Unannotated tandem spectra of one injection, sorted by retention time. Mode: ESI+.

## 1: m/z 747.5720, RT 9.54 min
          mass    Abundance %
-----------------------------
       191.177              4
       197.077              4
       224.066              3
       241.072              3
       268.824              6
       305.190              4
       307.180              4
       388.250              3
       424.776              3
       504.771              3
       590.481              3
       603.532              4
       604.536              3
       617.635              4
       635.447              8
       636.451              9
       680.521              3
       695.244              3
       705.475              3
       745.476              3
       745.558             11
       747.575            100

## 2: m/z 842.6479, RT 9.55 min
          mass    Abundance %
-----------------------------
       190.903             13
       246.149             11
       272.129             10
       283.195             11
       295.918             12
       358.081              9
       375.189             15
       458.394             11
       477.335             10
       487.033             11
       514.286             10
       534.735             12
       617.495             11
       667.092              9
       674.426              9
       679.732              9
       721.071             12
       726.426             10
       787.551             11
       797.006             10
       840.632             30
       842.651            100

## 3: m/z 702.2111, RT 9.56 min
          mass    Abundance %
-----------------------------
       223.064             34
       225.040             18
       267.000             12
       281.053             15
       285.008             29
       299.061             43
       300.059             10
       301.058              9
       303.021              7
       341.016             18
       342.015             10
       355.069            100
       356.069             40
       357.070             18
       359.028             64
       360.031             14
       361.025             11
       371.097             12
       373.082             13
       429.090             23
       430.092              8
       431.088              8

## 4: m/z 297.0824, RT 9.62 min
          mass    Abundance %
-----------------------------
       208.111              9
       216.110              7
       220.104              8
       225.051             26
       227.022              9
       247.023             14
       248.989             20
       265.016             27
       266.997             46
       268.007              8
       268.993             14
       281.061             18
       283.031            100
       283.235              8
       284.032             23
       285.011              5
       286.036             10

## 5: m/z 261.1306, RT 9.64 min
          mass    Abundance %
-----------------------------
       184.099             30
       186.045             10
       201.087              9
       220.174              8
       230.890             16
       231.861             10
       261.130            100

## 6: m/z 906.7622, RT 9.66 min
          mass    Abundance %
-----------------------------
       185.036             13
       218.080             13
       279.957             18
       285.021             15
       286.010             21
       299.065             26
       325.066             14
       355.073             49
       360.024             17
       362.161             12
       394.235             12
       429.085             17
       576.824             16
       577.339             16
       603.533             12
       623.493             13
       625.524             19
       654.569             14
       671.604             15
       903.679             16
       904.741             16
       906.759            100

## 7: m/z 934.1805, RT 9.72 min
          mass    Abundance %
-----------------------------
       224.066              8
       259.173              8
       299.059              6
       342.022             12
       355.078              6
       356.068             12
       357.063              6
       358.057             12
       359.062             10
       360.028             15
       361.046              6
       417.036             23
       418.040              9
       419.031              6
       433.048              6
       435.316              6
       480.963              7
       581.237              9
       637.371              6
       639.440              6
       932.679             14
       934.183            100

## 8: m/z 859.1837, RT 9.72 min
          mass    Abundance %
-----------------------------
       224.062              5
       241.077              5
       280.802              5
       286.002              5
       299.056              6
       301.060             15
       303.097              5
       307.192              5
       343.017              5
       356.063              8
       357.060              6
       358.065             13
       361.022              6
       409.125              6
       418.038              8
       434.104              5
       504.173              5
       584.816              5
       686.974              5
       857.185            100
       857.604              7
       859.189             69

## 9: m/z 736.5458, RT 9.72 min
          mass    Abundance %
-----------------------------
       221.036             10
       223.922              8
       239.055             23
       407.099             11
       453.216             16
       467.255             13
       468.235             14
       474.370             10
       503.284             17
       542.217             11
       577.540              9
       579.363             11
       593.378             16
       673.475              9
       695.448             10
       717.456             10
       719.516            100
       720.511             25
       721.528             16
       732.740             11
       734.537             17
       734.749             13

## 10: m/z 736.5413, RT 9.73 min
          mass    Abundance %
-----------------------------
       221.048             13
       239.051              9
       274.129             11
       285.237              7
       322.240             10
       369.199             11
       381.365              7
       410.934              7
       560.540             10
       563.378              7
       575.510              9
       579.359             12
       580.366             10
       593.376             24
       594.378             18
       666.954              8
       719.519            100
       720.521             19
       721.520             13
       733.242              7
       733.619              8
       734.738              7

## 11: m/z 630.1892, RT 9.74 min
          mass    Abundance %
-----------------------------
       223.065             38
       224.065             10
       225.043             40
       227.036             16
       227.086             13
       265.186             11
       266.996             12
       281.047              9
       285.011             41
       285.276              9
       287.007              9
       299.065             72
       300.062             20
       341.016              9
       355.069            100
       356.072             31
       357.073             26
       359.029             29
       373.079             11
       375.362              9
       472.992              9
       584.518              9

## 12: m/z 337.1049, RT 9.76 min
          mass    Abundance %
-----------------------------
       198.223             52
       224.129             42
       256.269            100
       293.075             27
       303.259             60
       322.091             30

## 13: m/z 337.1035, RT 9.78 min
          mass    Abundance %
-----------------------------
       186.183             28
       200.201             43
       205.088             14
       213.135             43
       224.132             90
       256.261            100
       284.302             47
       293.102             28
       298.307             34
       319.299             20
       335.234             30

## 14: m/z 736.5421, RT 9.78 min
          mass    Abundance %
-----------------------------
       221.045             12
       235.107             11
       239.058             12
       243.129             12
       319.224             12
       321.282             13
       327.079             11
       361.181             10
       362.826             11
       419.305             14
       451.354             11
       453.324             10
       533.035             14
       560.496             11
       579.347             27
       580.357             21
       593.371             65
       719.517            100
       720.515             63
       720.565             17
       721.522             20
       733.525             13

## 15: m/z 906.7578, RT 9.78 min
          mass    Abundance %
-----------------------------
       198.975             12
       227.025              9
       316.141             10
       341.017              9
       355.069             21
       371.103              9
       429.105             11
       443.787              9
       528.500             12
       549.029             10
       601.519             14
       602.515              8
       603.532             14
       624.492             14
       625.521             20
       739.502              8
       743.413             10
       764.997              8
       787.491             11
       878.507              9
       903.868              9
       906.757            100

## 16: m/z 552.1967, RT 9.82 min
          mass    Abundance %
-----------------------------
       223.064             31
       224.064             15
       225.044             52
       226.044             18
       227.027              9
       228.024              9
       239.094             21
       267.000             16
       268.979             16
       281.049             32
       285.007             38
       286.011             16
       299.062            100
       300.064             37
       301.056             14
       303.022              9
       341.018             31
       355.071             64
       356.068             18
       357.069             14
       359.027             23
       550.638             10

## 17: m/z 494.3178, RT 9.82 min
          mass    Abundance %
-----------------------------
       204.995             13
       213.152             15
       253.044             97
       253.092             15
       254.047             12
       255.091             12
       271.050             11
       284.235              5
       309.105            100
       310.102              7
       311.205             11
       327.116             30
       337.191              9
       344.226             11
       358.237              6
       364.942              7
       365.170             75
       366.174             12
       375.744              8
       457.325              8
       491.362              9
       492.358             12

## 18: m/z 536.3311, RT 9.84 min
          mass    Abundance %
-----------------------------
       221.128             14
       239.234             18
       241.193             13
       251.060             16
       253.043             69
       266.996             13
       281.290             18
       282.277             88
       299.310             12
       309.104            100
       310.107             23
       327.115             27
       327.142             16
       345.081             12
       365.170             66
       366.175             38
       367.171             17
       376.956             13
       383.180             16
       495.307             12
       496.340             14
       499.276             17

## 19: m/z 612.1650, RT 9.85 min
          mass    Abundance %
-----------------------------
       223.063             46
       224.060              6
       225.044             58
       227.020              8
       239.097             10
       240.095              6
       267.001              7
       281.052             35
       282.055              9
       283.043             11
       285.006             29
       299.061             88
       300.072             18
       301.050             10
       303.021             21
       355.070            100
       356.070             18
       357.066             26
       373.080              9
       400.973              6
       555.475              6
       610.349              8

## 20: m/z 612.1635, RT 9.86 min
          mass    Abundance %
-----------------------------
       209.013              6
       223.064             53
       225.043             26
       226.043             14
       227.019             19
       266.994             12
       281.051             23
       282.054             10
       283.041              5
       284.050              6
       285.010             25
       286.008              8
       299.062            100
       300.061             17
       301.060             19
       303.020              5
       355.070             90
       356.074             33
       357.070             23
       358.070              7
       400.983              9
       418.994              6

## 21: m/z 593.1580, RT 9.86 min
          mass    Abundance %
-----------------------------
       225.043             29
       239.095             42
       259.102             14
       264.129             10
       268.989             30
       269.999             10
       281.051             10
       285.007             58
       299.063             94
       301.045             10
       301.072             18
       303.020             29
       310.311             25
       327.336             11
       327.976             12
       355.067            100
       356.069             28
       357.072             15
       400.982             18
       418.990             17
       493.261             12
       590.565             18

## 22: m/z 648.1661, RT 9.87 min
          mass    Abundance %
-----------------------------
       225.053             22
       225.179             13
       226.053             23
       237.074             14
       239.081             47
       240.069             13
       284.050             28
       286.008             20
       287.012             18
       300.064             23
       300.104             17
       301.057             33
       333.167             13
       355.072             15
       357.067             64
       358.071             20
       360.024             33
       361.023             57
       430.089             14
       433.089             18
       502.325             16
       648.166            100

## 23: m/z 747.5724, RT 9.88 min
          mass    Abundance %
-----------------------------
       184.077              4
       195.006              2
       223.055              4
       241.073              3
       249.070              3
       254.216              2
       271.239              2
       273.251              3
       307.185              3
       409.180              2
       506.340              2
       633.434              8
       634.431              3
       635.456              6
       689.009              3
       734.546              2
       739.588              3
       743.526              4
       744.508              4
       745.560             18
       745.846              3
       747.574            100

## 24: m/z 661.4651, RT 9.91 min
          mass    Abundance %
-----------------------------
       195.097              8
       243.208              8
       260.950              5
       311.258              5
       349.363              6
       392.271              6
       405.223              6
       439.192              7
       467.370              6
       468.395             17
       489.355             11
       489.390              7
       490.368             10
       495.258              7
       496.271              8
       564.482              6
       582.033              6
       591.531              8
       607.401             12
       643.486              7
       658.614              6
       661.469            100

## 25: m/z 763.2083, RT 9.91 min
          mass    Abundance %
-----------------------------
       223.065             32
       226.045             16
       285.008             28
       299.060             37
       300.061             18
       303.022             13
       339.032             12
       343.008             19
       355.071            100
       356.068             19
       359.030             38
       360.031             17
       361.016             22
       371.104             16
       400.982             15
       418.983             19
       429.082             20
       433.048             12
       503.330             13
       644.534             13
       720.520             13
       761.589             34

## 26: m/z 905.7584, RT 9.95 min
          mass    Abundance %
-----------------------------
       223.027             18
       223.075             16
       257.228             15
       263.237             17
       325.005             18
       331.208             12
       527.370             14
       553.211             15
       561.452             12
       569.437             14
       603.526             28
       604.535             20
       623.514             20
       625.518             35
       691.363             14
       719.536             13
       755.585             16
       762.985             16
       767.564             19
       902.101             18
       902.681             18
       905.749            100

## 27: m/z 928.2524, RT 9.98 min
          mass    Abundance %
-----------------------------
       223.066             26
       225.045             28
       239.092             11
       281.048             21
       285.005             12
       297.077             13
       299.063             49
       341.018             14
       355.066            100
       355.218             12
       356.071             34
       357.069             23
       358.066             11
       359.025             28
       360.024             13
       371.098             39
       372.103             13
       429.085             40
       430.095             30
       431.092             23
       924.013             27
       925.005             11

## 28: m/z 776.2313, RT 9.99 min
          mass    Abundance %
-----------------------------
       223.063             21
       225.041              6
       281.052             10
       285.009             14
       286.013              8
       297.081              7
       299.062             27
       300.064              7
       301.059              6
       341.020             17
       355.071            100
       356.071             28
       357.069             18
       359.027             36
       360.032             13
       361.023              7
       371.102             12
       372.099              7
       373.088              9
       415.036              9
       429.087             22
       430.089              9

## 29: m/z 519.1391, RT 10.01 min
          mass    Abundance %
-----------------------------
       221.082              6
       225.042             18
       240.094              7
       281.051             38
       282.049              8
       283.035             11
       283.077              5
       284.033              7
       285.056              5
       299.062            100
       300.065             31
       301.055             12
       302.067              8
       315.189              6
       326.969             16
       328.971              6
       344.981             16
       345.056              5
       345.979             10
       346.975              7
       359.018              5
       517.453              5

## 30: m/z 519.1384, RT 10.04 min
          mass    Abundance %
-----------------------------
       221.081              9
       225.050              9
       230.979              8
       239.109             10
       265.011             13
       266.995             10
       267.996              9
       281.054             24
       282.064             19
       283.031             11
       299.058            100
       300.060             15
       300.098             10
       326.960             14
       344.975             32
       345.984              8
       359.029             10
       371.092              9
       399.027             10
       416.040              7
       517.245              9
       517.444              8

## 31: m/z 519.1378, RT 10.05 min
          mass    Abundance %
-----------------------------
       209.018             16
       223.087             16
       225.039             17
       265.016             20
       281.049             11
       282.044             10
       283.023             11
       285.029             18
       290.829             13
       292.240             10
       299.062            100
       300.062             38
       326.967             38
       341.017             11
       343.015             12
       344.254             11
       344.978             31
       348.172             12
       359.021             21
       361.024             21
       400.070             14
       471.364             11

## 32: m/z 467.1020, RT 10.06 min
          mass    Abundance %
-----------------------------
       209.016              7
       218.123              5
       223.064              5
       225.049              5
       226.043             13
       227.036              6
       228.016              5
       229.190              4
       259.123              5
       285.038              4
       326.989             12
       343.013             10
       344.984              6
       345.010              8
       346.023              5
       359.109              5
       360.031              5
       361.028             25
       362.029             20
       363.031              8
       364.024              5
       467.103            100

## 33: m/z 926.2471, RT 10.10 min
          mass    Abundance %
-----------------------------
       223.064             55
       224.061              6
       225.043             14
       281.050             12
       285.010              9
       297.078             10
       299.060             50
       300.063             10
       341.016              7
       355.069            100
       356.069             20
       357.069             11
       358.065              6
       359.030             23
       360.024              9
       361.026              8
       371.102             26
       429.089             44
       430.089             18
       431.086             12
       922.008             58
       923.007             30

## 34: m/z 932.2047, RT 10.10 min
          mass    Abundance %
-----------------------------
       223.062             44
       224.062             13
       225.039             20
       225.060             23
       227.037             11
       285.012             16
       299.061             39
       300.061             24
       341.020             12
       355.069             56
       356.069             34
       357.071             56
       358.067             16
       360.027             12
       361.027             18
       373.086             10
       374.088             19
       429.085             23
       431.091             10
       432.085             13
       433.091             11
       932.204            100

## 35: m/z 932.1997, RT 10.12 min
          mass    Abundance %
-----------------------------
       223.062             13
       227.057             14
       228.022             12
       281.056             15
       283.054             15
       299.064             21
       301.059             20
       355.069             23
       356.065             58
       357.068             26
       358.061             13
       359.034             11
       361.031             40
       362.031             19
       372.098             16
       429.090             18
       430.081             27
       432.093             13
       552.318             12
       554.028             11
       608.998             11
       932.204            100

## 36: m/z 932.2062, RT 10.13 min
          mass    Abundance %
-----------------------------
       223.061             14
       223.082             15
       225.046             35
       268.999             20
       285.010             19
       297.079             28
       299.069             42
       300.062             24
       302.055             16
       343.004             16
       355.070             39
       356.072             51
       357.069             73
       358.071             24
       359.031             23
       360.027             15
       361.052             14
       373.079             18
       417.030             21
       431.083             21
       432.076             21
       932.216            100

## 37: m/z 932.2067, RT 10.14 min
          mass    Abundance %
-----------------------------
       223.066             13
       227.040             10
       299.064             15
       300.066             25
       301.065             12
       343.016              9
       355.071             74
       356.071             46
       357.065             41
       358.067             24
       359.023              9
       359.074             13
       360.033             10
       361.028             15
       371.102             13
       372.100             20
       373.090             16
       429.088             20
       430.090             13
       431.086             32
       432.090             12
       932.204            100

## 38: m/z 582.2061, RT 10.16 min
          mass    Abundance %
-----------------------------
       223.061             17
       237.078            100
       237.111              4
       238.080              5
       239.074              5
       255.091              4
       281.291              6
       282.286              7
       285.020              4
       296.258              8
       300.285              4
       311.098             12
       312.096              8
       313.274              5
       323.311              6
       324.295             10
       325.287              9
       409.320              6
       483.128              5
       535.413              5
       538.352              4
       561.278              5

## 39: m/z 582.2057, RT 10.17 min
          mass    Abundance %
-----------------------------
       207.029              6
       223.069              9
       227.075              7
       237.079            100
       238.079             11
       239.073              4
       247.019              5
       259.048              5
       280.258              4
       281.271              4
       296.256              7
       299.308             14
       300.302              5
       309.325              8
       311.092              4
       313.082              6
       325.298              5
       355.068              5
       397.925              5
       413.293              4
       439.744              5
       450.288              4

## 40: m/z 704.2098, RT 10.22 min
          mass    Abundance %
-----------------------------
       208.039             15
       223.064             25
       225.044             16
       281.052             15
       285.006             43
       286.015             32
       299.063             44
       301.064             21
       355.071            100
       356.072             15
       357.066             18
       359.029             58
       359.066             27
       360.032             20
       361.025             19
       378.296             14
       445.111             37
       563.498             17
       604.515             17
       701.423             20
       702.521             14
       702.680             23

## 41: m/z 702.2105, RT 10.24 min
          mass    Abundance %
-----------------------------
       195.004             14
       225.051             14
       272.157             16
       278.252             18
       281.046             16
       282.047             16
       287.010             15
       299.061             33
       300.067             18
       313.957             16
       349.261             15
       355.068            100
       357.073             21
       359.026             33
       359.078             15
       431.086             20
       445.124             14
       455.125             17
       549.024             20
       550.146             16
       553.168             13
       685.492             14

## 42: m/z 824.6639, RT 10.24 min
          mass    Abundance %
-----------------------------
       210.072             18
       228.090             22
       243.078             15
       303.016             16
       330.189             13
       340.212             21
       350.188             27
       351.197             14
       445.238             15
       452.337             24
       453.339             17
       480.332            100
       481.335             41
       482.303             14
       482.341             12
       498.332             14
       498.373             14
       501.337             12
       508.389             16
       610.459             44
       610.638             17
       694.573             12

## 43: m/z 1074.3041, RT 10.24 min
          mass    Abundance %
-----------------------------
       225.042              9
       239.098              9
       281.052             14
       282.042             10
       283.027             11
       299.056             15
       305.020              8
       355.074            100
       356.067             15
       357.065             20
       359.025             10
       371.096             20
       372.122             10
       373.086             15
       415.044             10
       416.037             10
       418.992             10
       429.084             57
       430.092             20
       431.087             21
       447.096             16
       729.966             12

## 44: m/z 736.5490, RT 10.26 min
          mass    Abundance %
-----------------------------
       295.198             13
       331.261             14
       407.032             13
       413.201             15
       417.240             12
       453.214             15
       456.182             14
       480.354             16
       483.365             14
       498.383             18
       534.358             12
       552.525             22
       568.975             17
       579.357             12
       580.537             15
       593.366             31
       594.377             20
       599.550             17
       599.682             21
       719.517             92
       720.517            100
       720.669             13

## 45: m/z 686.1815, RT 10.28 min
          mass    Abundance %
-----------------------------
       223.062             56
       224.063             17
       225.042             43
       226.042             11
       227.021              8
       266.996             10
       281.054             20
       282.047              9
       285.008             13
       299.062             85
       300.064             19
       301.050              9
       303.015              6
       355.069            100
       356.068             25
       357.068             23
       359.027             13
       360.030              7
       373.077             14
       429.084             17
       430.081             11
       431.083             14

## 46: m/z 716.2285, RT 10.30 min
          mass    Abundance %
-----------------------------
       223.064             16
       224.064             11
       225.045             22
       237.079             52
       238.080             18
       239.079             10
       266.997             16
       281.048             22
       285.010             32
       286.007             11
       299.061             44
       300.065             16
       341.021             18
       355.069            100
       356.067             40
       357.067             16
       359.026             79
       360.026             17
       361.027             14
       373.080             12
       429.086             36
       430.088             11

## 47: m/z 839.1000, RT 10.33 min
          mass    Abundance %
-----------------------------
       200.126             14
       203.127             15
       223.061             14
       232.156             13
       233.172             24
       239.101             19
       261.167             14
       281.048             14
       285.010             13
       355.070            100
       356.065             19
       359.030             20
       372.098             28
       373.083             22
       380.243             12
       429.099             23
       431.081             19
       445.123             13
       493.337             12
       769.657             14
       808.005             14
       835.655             12

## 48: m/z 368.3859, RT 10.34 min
          mass    Abundance %
-----------------------------
       166.149              5
       183.053              4
       199.965             12
       222.098              4
       242.141              4
       259.136              5
       268.984              5
       273.096              4
       284.296             17
       285.303              5
       294.790              3
       298.319              5
       299.066              3
       311.304              5
       328.162              5
       366.367              5
       368.388            100

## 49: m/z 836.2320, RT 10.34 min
          mass    Abundance %
-----------------------------
       203.129             11
       209.020             17
       239.103             11
       252.209             10
       281.046             11
       284.041             11
       285.004             19
       299.063             20
       355.067            100
       356.081             14
       357.068             12
       361.037             12
       374.076             26
       415.035             34
       416.038             10
       418.035             10
       421.237             16
       429.089             39
       430.088             19
       706.561             10
       807.992             21
       829.058             14

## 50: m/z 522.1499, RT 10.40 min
          mass    Abundance %
-----------------------------
       191.061              6
       221.090              9
       222.221              7
       239.100              7
       266.996              5
       281.050             11
       283.033             10
       291.264              7
       299.062            100
       300.061             14
       301.081              7
       302.060              7
       327.972              6
       344.977             32
       345.971              6
       359.027              7
       401.982              6
       415.031             15
       439.203              7
       442.892              6
       480.338              5
       520.486              9

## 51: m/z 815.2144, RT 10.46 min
          mass    Abundance %
-----------------------------
       221.085             16
       225.045             13
       239.095             42
       281.051             12
       285.008             27
       286.010              9
       287.007             11
       299.064             52
       300.062             13
       341.016             10
       344.975             18
       355.070            100
       356.069             45
       357.069             13
       359.029             37
       360.029             12
       361.030              9
       373.082              9
       415.040             27
       418.999             18
       419.991              8
       429.092             10

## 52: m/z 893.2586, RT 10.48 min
          mass    Abundance %
-----------------------------
       223.066             18
       239.093             11
       281.050             15
       285.013             11
       299.062             37
       300.059             17
       301.069              8
       341.019              8
       355.070            100
       356.071             45
       357.061             21
       359.027             41
       360.026             14
       361.026             13
       371.101             21
       372.096              9
       373.079             18
       415.047              9
       416.040              7
       417.030              8
       429.085             16
       430.092             11

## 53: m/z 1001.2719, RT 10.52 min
          mass    Abundance %
-----------------------------
       223.063             45
       225.045             16
       281.048             11
       285.008              9
       297.082             16
       299.063             44
       300.067              9
       301.057              7
       355.071            100
       356.070             29
       357.071             27
       359.029             16
       360.023              7
       361.025              7
       371.101             30
       373.091             19
       415.043              8
       429.091             47
       430.092             15
       431.087             13
       445.118             11
       503.107              8

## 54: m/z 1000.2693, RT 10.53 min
          mass    Abundance %
-----------------------------
       223.065             47
       225.045             15
       281.052             24
       285.009              8
       297.089              7
       299.063             74
       300.058             19
       341.018              7
       355.069            100
       356.068             32
       357.068             21
       359.030             15
       360.027             13
       371.102             29
       372.105             20
       373.084             10
       415.031             10
       429.090             66
       430.084             20
       431.085             15
       432.089             12
       503.117              8

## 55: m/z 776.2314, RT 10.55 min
          mass    Abundance %
-----------------------------
       177.166             20
       189.163             19
       223.061             39
       227.024             21
       239.097             17
       281.053             18
       299.063             60
       301.058             14
       303.028             18
       326.000             23
       341.016             23
       346.972             16
       355.064            100
       355.224             16
       356.072             19
       359.032             41
       375.085             20
       431.089             16
       445.116             16
       454.389             16
       523.471             26
       677.463             14

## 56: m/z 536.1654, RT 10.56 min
          mass    Abundance %
-----------------------------
       221.083              4
       223.060              4
       225.042              6
       239.096              8
       281.052             29
       282.053              6
       282.283              6
       283.025              4
       283.058              4
       284.040              4
       299.061            100
       300.061             30
       301.060             13
       326.966             11
       327.965              4
       341.019              6
       344.977             22
       345.977              5
       346.976              6
       359.026             12
       415.035             16
       416.036              4

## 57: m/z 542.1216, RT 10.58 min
          mass    Abundance %
-----------------------------
       225.045              3
       239.090              3
       282.050              6
       283.048              9
       284.058              5
       299.060             14
       300.060              9
       301.061             12
       302.059             14
       303.056              5
       328.961              4
       329.965              5
       346.977              6
       347.978              8
       348.971              3
       361.025              5
       362.044              3
       363.025              3
       417.033              4
       418.034              2
       419.024              3
       542.122            100

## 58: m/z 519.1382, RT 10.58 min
          mass    Abundance %
-----------------------------
       175.074              8
       207.040              5
       225.047              5
       227.020              9
       229.008              6
       249.984              6
       257.987              5
       268.998              6
       281.051             24
       283.035             10
       299.062            100
       300.060             21
       301.061              7
       326.963             10
       341.013              4
       344.977             23
       345.974             12
       347.193              5
       355.060              5
       359.025              8
       517.313              6
       517.382              4

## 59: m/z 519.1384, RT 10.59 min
          mass    Abundance %
-----------------------------
       223.063              6
       225.048             17
       227.035              6
       239.093              9
       265.022              5
       281.052             34
       282.051             13
       283.037              8
       295.113              4
       299.062            100
       300.061             17
       301.062             10
       326.963             10
       341.024              7
       343.009              7
       344.978             31
       345.975              8
       355.070              4
       359.028              6
       360.029              6
       361.023              4
       415.034              7

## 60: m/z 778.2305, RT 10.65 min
          mass    Abundance %
-----------------------------
       223.063             22
       225.044             50
       227.042             14
       285.004             20
       285.035             22
       287.001             15
       299.063             43
       300.064             21
       301.059             25
       303.022             14
       341.014             29
       344.982             15
       355.068            100
       356.069             79
       357.064             21
       359.034             41
       360.031             37
       371.109             20
       374.081             15
       445.109             15
       554.001             15
       720.512             22

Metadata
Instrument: maXis
This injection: run type: blank; method: C18 reversed phase, ESI, maXis Q-TOF
Data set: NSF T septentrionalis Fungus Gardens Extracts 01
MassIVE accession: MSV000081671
